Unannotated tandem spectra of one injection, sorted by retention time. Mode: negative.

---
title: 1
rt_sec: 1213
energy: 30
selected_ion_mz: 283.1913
masses: [283.1989, 283.2642, 283.3273, 283.3466]
heights: [7, 1000, 5, 7]

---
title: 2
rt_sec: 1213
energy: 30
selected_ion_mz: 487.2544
masses: [59.0138, 169.9524, 254.1105, 307.2801, 355.2937]
heights: [1000, 792, 703, 695, 700]

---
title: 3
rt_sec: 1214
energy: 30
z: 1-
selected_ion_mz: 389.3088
masses: [59.0139]
heights: [1000]

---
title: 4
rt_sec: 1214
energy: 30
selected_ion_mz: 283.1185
masses: [282.2523, 283.1985, 283.2642, 283.3469]
heights: [12, 8, 1000, 7]

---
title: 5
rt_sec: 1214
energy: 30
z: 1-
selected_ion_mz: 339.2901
masses: [61.9883, 283.9438, 339.2862]
heights: [215, 157, 1000]

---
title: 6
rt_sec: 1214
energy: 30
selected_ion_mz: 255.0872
masses: [255.1623, 255.2000, 255.2327]
heights: [8, 46, 1000]

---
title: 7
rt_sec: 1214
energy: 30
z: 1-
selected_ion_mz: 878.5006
masses: [122.8415, 175.2061, 186.5779, 203.4081]
heights: [1000, 869, 892, 885]

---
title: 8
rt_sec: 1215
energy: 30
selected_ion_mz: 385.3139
masses: [59.0138, 91.0226, 157.0504, 227.2048, 238.2038, 258.2393, 369.2834, 385.3114]
heights: [550, 277, 318, 275, 265, 288, 1000, 448]

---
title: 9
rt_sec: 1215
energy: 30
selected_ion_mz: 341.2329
masses: [63.0659, 87.0090, 112.9856, 115.9741, 239.0425, 289.8479, 341.2307]
heights: [175, 211, 1000, 181, 215, 175, 181]

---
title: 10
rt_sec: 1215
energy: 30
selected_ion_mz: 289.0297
masses: [59.0138, 60.0172, 61.9884, 65.9366, 68.0084, 87.0088, 97.0654, 113.0609, 154.8902, 186.9651, 204.9753, 227.9750, 228.9750, 229.9804]
heights: [1000, 119, 40, 32, 30, 34, 32, 42, 30, 29, 96, 32, 105, 32]

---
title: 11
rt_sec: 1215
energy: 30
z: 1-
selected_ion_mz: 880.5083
masses: [103.8106, 250.7966, 343.0601, 627.4995]
heights: [948, 917, 1000, 934]

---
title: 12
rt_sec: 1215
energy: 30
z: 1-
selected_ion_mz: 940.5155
masses: [121.0294, 180.0457, 196.9476, 388.1653]
heights: [1000, 27, 25, 27]

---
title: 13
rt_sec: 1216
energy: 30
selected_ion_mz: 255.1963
masses: [255.1627, 255.1997, 255.2327]
heights: [7, 46, 1000]

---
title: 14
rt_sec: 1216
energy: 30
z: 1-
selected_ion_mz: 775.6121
masses: [140.1357, 305.2511, 715.5937, 716.5948]
heights: [49, 68, 1000, 237]

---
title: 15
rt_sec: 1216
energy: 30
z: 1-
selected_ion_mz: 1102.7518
masses: [118.3964, 157.2760, 235.6703, 283.2643, 652.4711, 980.4074]
heights: [62, 74, 65, 1000, 66, 58]

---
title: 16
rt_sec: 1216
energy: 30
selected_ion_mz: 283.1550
masses: [283.1988, 283.2642]
heights: [7, 1000]

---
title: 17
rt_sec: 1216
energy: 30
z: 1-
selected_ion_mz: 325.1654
masses: [61.9826, 225.1512]
heights: [801, 1000]

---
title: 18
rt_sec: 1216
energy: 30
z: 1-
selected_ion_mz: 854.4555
masses: [184.1143, 256.5355, 714.7390]
heights: [1000, 948, 969]

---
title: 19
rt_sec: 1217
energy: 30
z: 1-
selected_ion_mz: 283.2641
masses: [283.1976, 283.2642, 283.3472]
heights: [8, 1000, 8]

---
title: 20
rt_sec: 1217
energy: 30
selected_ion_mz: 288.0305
masses: [59.0138, 185.9629, 203.9729, 227.9732, 228.9802]
heights: [1000, 59, 119, 169, 39]

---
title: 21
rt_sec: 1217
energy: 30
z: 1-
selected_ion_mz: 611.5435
masses: [68.3408, 75.6634, 115.5800, 130.8933, 141.8757, 441.8317]
heights: [681, 638, 826, 723, 1000, 671]

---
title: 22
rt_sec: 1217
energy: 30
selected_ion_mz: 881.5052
masses: [93.7442, 135.6294, 242.4013, 281.9224, 358.3047, 403.6289]
heights: [902, 900, 944, 945, 855, 1000]

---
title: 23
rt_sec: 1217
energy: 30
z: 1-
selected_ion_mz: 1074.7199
masses: [149.0926, 255.2332, 400.1673, 911.7251]
heights: [231, 1000, 261, 275]

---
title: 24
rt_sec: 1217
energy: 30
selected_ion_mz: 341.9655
masses: [59.0138, 68.9956, 90.0894, 112.9854]
heights: [124, 187, 100, 1000]

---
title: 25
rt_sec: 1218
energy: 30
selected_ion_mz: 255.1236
masses: [173.0446, 255.1227]
heights: [1000, 777]

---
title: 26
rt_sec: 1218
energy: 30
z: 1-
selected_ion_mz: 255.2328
masses: [173.0457, 255.2328]
heights: [6, 1000]

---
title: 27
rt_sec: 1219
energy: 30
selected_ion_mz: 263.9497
masses: [59.0141, 95.9308, 161.1032, 172.1201]
heights: [1000, 644, 795, 739]

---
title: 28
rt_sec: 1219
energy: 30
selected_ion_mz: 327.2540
masses: [52.9431, 59.0138, 97.0678, 113.0600, 225.2716, 280.7542, 327.2560]
heights: [350, 1000, 376, 382, 334, 448, 819]

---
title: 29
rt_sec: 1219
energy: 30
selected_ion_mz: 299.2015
masses: [59.0140, 87.0087, 217.0030, 299.1992]
heights: [868, 284, 1000, 787]

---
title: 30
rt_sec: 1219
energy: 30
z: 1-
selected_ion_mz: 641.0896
masses: [94.9969, 451.7115, 473.4627]
heights: [1000, 709, 568]

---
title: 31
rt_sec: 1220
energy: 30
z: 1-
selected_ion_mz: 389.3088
masses: [59.0139, 369.2828]
heights: [1000, 23]

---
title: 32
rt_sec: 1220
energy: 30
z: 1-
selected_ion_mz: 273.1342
masses: [59.0139, 87.0087, 213.0778, 273.1360]
heights: [899, 508, 1000, 869]

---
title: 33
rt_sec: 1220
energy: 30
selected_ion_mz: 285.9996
masses: [59.0137, 201.9788, 225.9794, 277.1121]
heights: [1000, 107, 173, 116]

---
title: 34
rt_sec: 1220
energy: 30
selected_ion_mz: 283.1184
masses: [282.2523, 283.1984, 283.2642]
heights: [11, 7, 1000]

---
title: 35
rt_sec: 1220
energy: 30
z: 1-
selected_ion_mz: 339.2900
masses: [65.0895, 334.7267, 339.2878]
heights: [143, 164, 1000]

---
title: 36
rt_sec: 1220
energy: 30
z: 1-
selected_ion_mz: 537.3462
masses: [59.0138, 74.9745, 109.0103, 133.0348, 164.1542, 179.9069, 331.8909, 477.3259]
heights: [1000, 295, 346, 341, 308, 323, 344, 898]

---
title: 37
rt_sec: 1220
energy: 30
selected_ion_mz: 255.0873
masses: [255.1222, 255.1996, 255.2327]
heights: [7, 46, 1000]

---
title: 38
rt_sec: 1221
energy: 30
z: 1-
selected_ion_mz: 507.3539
masses: [59.0139, 61.9882, 296.9203, 371.2662]
heights: [1000, 420, 366, 358]

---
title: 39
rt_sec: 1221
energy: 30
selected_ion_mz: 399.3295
masses: [50.0743, 59.0140, 223.0003, 329.7343, 383.3013]
heights: [402, 920, 416, 521, 1000]

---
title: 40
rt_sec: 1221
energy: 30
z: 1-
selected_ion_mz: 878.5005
masses: [110.5468, 168.1417, 171.0395, 388.3946]
heights: [987, 958, 1000, 911]

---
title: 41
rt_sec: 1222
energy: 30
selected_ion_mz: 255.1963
masses: [255.1629, 255.1996, 255.2327]
heights: [9, 47, 1000]

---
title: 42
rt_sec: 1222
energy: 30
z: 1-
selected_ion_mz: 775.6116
masses: [169.1214, 400.8317, 715.5918, 716.5907]
heights: [49, 51, 1000, 193]

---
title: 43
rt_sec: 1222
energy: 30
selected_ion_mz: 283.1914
masses: [283.1988, 283.2641, 283.3464]
heights: [7, 1000, 7]

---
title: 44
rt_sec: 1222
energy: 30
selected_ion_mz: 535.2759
masses: [61.9884, 63.2421, 120.7739, 148.2889, 151.6577, 199.6488]
heights: [901, 607, 727, 727, 1000, 615]

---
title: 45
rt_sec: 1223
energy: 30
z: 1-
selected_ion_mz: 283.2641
masses: [283.1978, 283.2641, 283.3284, 283.3466]
heights: [8, 1000, 5, 7]

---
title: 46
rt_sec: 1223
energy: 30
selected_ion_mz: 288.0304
masses: [59.0138, 185.9625, 203.9730, 227.9732, 228.9810]
heights: [1000, 35, 111, 155, 42]

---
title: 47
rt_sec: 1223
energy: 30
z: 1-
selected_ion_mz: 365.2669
masses: [51.0730, 59.0137, 61.9883, 283.2642, 365.2642]
heights: [68, 76, 77, 1000, 104]

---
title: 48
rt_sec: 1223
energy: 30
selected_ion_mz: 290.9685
masses: [59.0139, 61.9882, 153.2509, 279.0889]
heights: [104, 1000, 32, 38]

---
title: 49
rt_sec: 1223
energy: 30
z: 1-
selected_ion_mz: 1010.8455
masses: [108.1224, 267.2343, 279.2345, 280.2357, 281.2483, 282.2522, 283.2576, 295.2647, 296.2664, 315.9882, 745.6052, 746.5951, 752.2679, 1010.8461]
heights: [58, 66, 75, 55, 966, 727, 209, 514, 51, 49, 64, 57, 57, 1000]

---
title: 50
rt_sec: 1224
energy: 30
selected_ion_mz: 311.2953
masses: [59.0144, 83.0254, 223.2071, 237.2979, 267.1971, 311.2977]
heights: [187, 258, 622, 152, 281, 1000]

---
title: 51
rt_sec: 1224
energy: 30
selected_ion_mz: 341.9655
masses: [59.0138, 68.9955, 112.9855, 313.2155]
heights: [217, 200, 1000, 97]

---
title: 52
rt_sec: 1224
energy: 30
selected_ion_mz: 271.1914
masses: [57.0097, 74.9855, 87.0086, 97.0656, 241.8474, 271.1919]
heights: [475, 385, 473, 483, 470, 1000]

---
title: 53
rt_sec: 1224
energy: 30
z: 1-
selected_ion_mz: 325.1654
masses: [119.9712, 240.9241, 243.1247, 254.7575, 315.9270]
heights: [750, 771, 1000, 767, 874]

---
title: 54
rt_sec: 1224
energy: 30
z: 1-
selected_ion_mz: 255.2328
masses: [173.0452, 255.2327]
heights: [6, 1000]

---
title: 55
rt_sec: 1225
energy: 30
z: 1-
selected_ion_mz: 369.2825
masses: [59.0138, 88.9574, 99.0091, 123.1203, 138.1639, 369.2833]
heights: [214, 90, 194, 88, 95, 1000]

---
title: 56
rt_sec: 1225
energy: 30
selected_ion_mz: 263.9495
masses: [50.8171, 59.0137, 65.7346, 74.7015, 75.6519, 79.9356, 111.3848, 136.5645, 169.6969, 215.9208]
heights: [549, 1000, 544, 557, 638, 560, 583, 546, 587, 563]

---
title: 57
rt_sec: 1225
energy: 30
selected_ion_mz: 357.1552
masses: [59.0138, 87.0086, 115.1375, 270.0488]
heights: [1000, 651, 466, 425]

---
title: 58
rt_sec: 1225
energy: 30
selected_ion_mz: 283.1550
masses: [283.1985, 283.2640, 283.3271, 283.3464]
heights: [7, 1000, 5, 6]

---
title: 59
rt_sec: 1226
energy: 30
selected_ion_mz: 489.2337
masses: [59.0138, 87.0084, 452.8348, 453.4406]
heights: [1000, 939, 840, 724]

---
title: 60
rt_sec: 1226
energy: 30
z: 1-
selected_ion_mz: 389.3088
masses: [59.0139]
heights: [1000]

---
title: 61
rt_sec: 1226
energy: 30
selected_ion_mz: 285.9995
masses: [59.0138, 225.9800]
heights: [1000, 121]

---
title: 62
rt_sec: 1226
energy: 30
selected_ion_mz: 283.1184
masses: [282.2529, 283.1989, 283.2641, 283.3466]
heights: [9, 8, 1000, 7]

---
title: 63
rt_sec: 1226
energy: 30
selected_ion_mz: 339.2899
masses: [54.5646, 188.6636, 215.1012, 222.3763, 339.2874]
heights: [174, 144, 162, 195, 1000]

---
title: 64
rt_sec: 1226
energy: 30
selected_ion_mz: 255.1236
masses: [173.0459, 255.1233]
heights: [786, 1000]

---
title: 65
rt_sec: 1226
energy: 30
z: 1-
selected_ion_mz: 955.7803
masses: [150.0054, 170.1698, 255.2325, 695.5629]
heights: [69, 65, 1000, 64]

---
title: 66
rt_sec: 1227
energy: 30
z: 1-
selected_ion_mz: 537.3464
masses: [59.0138, 85.0979, 89.8841, 121.9996, 477.3265]
heights: [1000, 287, 271, 273, 812]

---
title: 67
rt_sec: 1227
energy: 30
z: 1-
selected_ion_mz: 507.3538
masses: [59.0139, 61.9883, 123.9837]
heights: [1000, 382, 260]

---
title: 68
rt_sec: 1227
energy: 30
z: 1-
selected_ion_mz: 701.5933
masses: [126.2698, 130.2549, 455.9982, 641.5760]
heights: [159, 155, 158, 1000]

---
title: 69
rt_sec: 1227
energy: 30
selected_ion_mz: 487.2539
masses: [59.0135, 112.9860, 296.2305, 372.2462]
heights: [1000, 783, 676, 681]

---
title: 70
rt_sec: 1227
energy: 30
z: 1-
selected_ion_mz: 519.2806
masses: [59.0138, 65.0118, 89.9028, 112.9856, 177.0494, 255.0013, 390.4500]
heights: [1000, 554, 489, 634, 538, 530, 566]

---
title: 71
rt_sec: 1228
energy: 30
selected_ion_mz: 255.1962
masses: [173.0451, 255.1998]
heights: [138, 1000]

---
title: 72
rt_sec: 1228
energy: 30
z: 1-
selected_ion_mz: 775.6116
masses: [253.0737, 701.9545, 715.5921, 716.5970]
heights: [62, 61, 1000, 261]

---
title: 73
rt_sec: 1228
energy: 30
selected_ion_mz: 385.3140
masses: [59.0137, 64.1762, 66.7574, 79.3463, 97.8252, 102.2913, 369.2842]
heights: [392, 267, 324, 304, 341, 300, 1000]

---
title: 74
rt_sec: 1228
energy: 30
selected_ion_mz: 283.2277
masses: [283.1986, 283.2642, 283.3463]
heights: [6, 1000, 6]

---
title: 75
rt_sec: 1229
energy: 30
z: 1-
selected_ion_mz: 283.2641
masses: [283.1979, 283.2642, 283.3282, 283.3466]
heights: [9, 1000, 6, 7]

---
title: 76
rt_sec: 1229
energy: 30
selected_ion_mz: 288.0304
masses: [59.0138, 185.9623, 203.9730, 227.9728, 228.9804]
heights: [1000, 47, 112, 159, 46]

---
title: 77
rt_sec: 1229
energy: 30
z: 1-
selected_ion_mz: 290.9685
masses: [53.9811, 59.0137, 61.9883, 184.9563]
heights: [29, 85, 1000, 34]

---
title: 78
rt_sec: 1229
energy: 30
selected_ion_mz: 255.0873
masses: [255.1626, 255.2001, 255.2327]
heights: [8, 44, 1000]

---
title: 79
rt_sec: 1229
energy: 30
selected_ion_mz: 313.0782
masses: [59.0139, 63.4585, 91.0221, 130.5269, 251.4852]
heights: [951, 271, 1000, 254, 226]

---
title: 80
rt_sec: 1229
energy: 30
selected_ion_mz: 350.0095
masses: [59.0138, 61.9883, 83.9637, 121.0297]
heights: [994, 1000, 312, 923]

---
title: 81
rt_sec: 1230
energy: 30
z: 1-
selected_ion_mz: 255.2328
masses: [255.1610, 255.1994, 255.2328, 255.2869, 255.3032]
heights: [7, 47, 1000, 6, 7]

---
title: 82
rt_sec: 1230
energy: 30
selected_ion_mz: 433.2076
masses: [59.0138, 105.9642, 142.9438, 244.9759]
heights: [734, 208, 244, 1000]

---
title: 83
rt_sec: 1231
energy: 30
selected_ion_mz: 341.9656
masses: [59.0140, 61.9880, 68.9957, 112.9853, 113.1350, 239.9620]
heights: [157, 143, 207, 1000, 89, 90]

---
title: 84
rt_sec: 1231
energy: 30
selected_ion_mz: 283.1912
masses: [283.1988, 283.2642]
heights: [8, 1000]

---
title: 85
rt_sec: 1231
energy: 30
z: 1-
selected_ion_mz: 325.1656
masses: [59.0139, 232.0059, 281.2102]
heights: [1000, 808, 846]

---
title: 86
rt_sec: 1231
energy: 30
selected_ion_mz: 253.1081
masses: [141.1304, 209.1552]
heights: [293, 1000]

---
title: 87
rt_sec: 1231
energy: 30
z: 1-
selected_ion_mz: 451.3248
masses: [66.3712, 121.0292, 204.8334]
heights: [179, 1000, 163]

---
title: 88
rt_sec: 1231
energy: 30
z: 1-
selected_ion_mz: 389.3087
masses: [59.0139]
heights: [1000]

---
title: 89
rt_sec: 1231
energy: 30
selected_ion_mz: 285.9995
masses: [59.0138, 118.8773, 206.2566]
heights: [1000, 107, 116]

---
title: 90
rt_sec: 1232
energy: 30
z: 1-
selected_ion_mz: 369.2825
masses: [59.0136, 99.0082, 342.1374, 342.7102, 369.2832]
heights: [212, 215, 106, 90, 1000]

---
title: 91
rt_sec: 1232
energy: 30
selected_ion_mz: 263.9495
masses: [74.9384, 95.1472, 119.4955, 149.9198, 188.9629, 217.3525]
heights: [938, 864, 1000, 772, 878, 876]

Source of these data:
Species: Caenorhabditis elegans
Instrument: Thermo Orbitrap ID-X Tribrid
Genotype: osm-8(dr170) mutant
Method: negative mode lipidomics, C18
Medium: NGM plates with OP50, 51 mM NaCl
Material: whole worms (day 1 adults)
Time: day 1 adult
This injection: sample source: C.Elegans tissue
Study: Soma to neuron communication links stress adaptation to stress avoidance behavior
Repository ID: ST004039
